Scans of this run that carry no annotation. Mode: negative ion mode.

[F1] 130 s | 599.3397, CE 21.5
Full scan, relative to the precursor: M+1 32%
68.994; 11 | 112.984; 83 | 131.060; 1000 | 158.975; 27 | 163.033; 27 | 165.979; 19 | 467.273; 38 | 485.248; 34
551.724; 12 | 599.338; 16

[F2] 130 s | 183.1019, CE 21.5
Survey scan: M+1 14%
53.026; 38 | 68.994; 141 | 111.080; 54 | 112.984; 972 | 116.927; 46 | 138.869; 166 | 139.075; 83 | 139.112; 1000
167.988; 166 | 183.101; 205

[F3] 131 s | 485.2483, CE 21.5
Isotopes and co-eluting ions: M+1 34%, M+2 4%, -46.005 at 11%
53.918; 58 | 53.921; 31 | 69.989; 79 | 112.984; 60 | 163.033; 1000 | 321.208; 34 | 337.185; 51 | 451.261; 25
467.237; 133 | 485.253; 846

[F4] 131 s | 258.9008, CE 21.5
99.924; 44 | 112.984; 10 | 200.858; 1000 | 258.901; 11

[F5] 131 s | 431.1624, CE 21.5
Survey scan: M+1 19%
68.994; 92 | 70.893; 63 | 78.888; 14 | 112.984; 1000 | 147.188; 14 | 163.033; 307 | 185.118; 21 | 207.147; 16
413.227; 15 | 418.001; 15

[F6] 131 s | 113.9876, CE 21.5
68.994; 942 | 69.998; 1000 | 97.930; 599 | 101.879; 41 | 113.988; 205

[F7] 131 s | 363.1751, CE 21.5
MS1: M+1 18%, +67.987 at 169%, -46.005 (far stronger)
72.060; 154 | 91.078; 161 | 110.846; 152 | 163.032; 233 | 202.928; 401 | 219.179; 231 | 234.775; 160 | 275.781; 160
300.874; 230 | 317.170; 1000

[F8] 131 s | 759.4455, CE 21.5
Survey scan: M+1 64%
112.984; 16 | 115.920; 12 | 158.974; 25 | 163.032; 27 | 293.179; 1000 | 294.181; 11

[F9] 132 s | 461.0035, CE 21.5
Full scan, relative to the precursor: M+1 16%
69.006; 282 | 69.011; 178 | 162.025; 38 | 163.033; 261 | 165.978; 30 | 201.048; 36 | 259.091; 61 | 297.106; 30
363.073; 132 | 461.003; 1000

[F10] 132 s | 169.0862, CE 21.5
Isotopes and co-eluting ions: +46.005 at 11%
53.013; 26 | 71.049; 47 | 75.023; 26 | 97.065; 32 | 125.059; 54 | 125.096; 1000 | 141.091; 35 | 169.086; 321

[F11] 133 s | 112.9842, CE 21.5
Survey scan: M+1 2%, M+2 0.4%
68.994; 1000 | 69.164; 49 | 112.984; 96

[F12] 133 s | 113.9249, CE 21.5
52.901; 8 | 68.994; 223 | 69.998; 196 | 97.930; 101 | 113.925; 1000

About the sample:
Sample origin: Solanum lycopersicum
Mass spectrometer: Thermo Q Exactive Plus Orbitrap
Sample: extract: isopropanol/chloroform/methanol lipid extraction; strain: Moneymaker; material: roots; method: C30 reversed phase, negative mode; treatment: control (no waterlogging); chromatography: Reversed phase; Thermo Accucore C30 (150 x 2.1mm,2.6um)
Dataset: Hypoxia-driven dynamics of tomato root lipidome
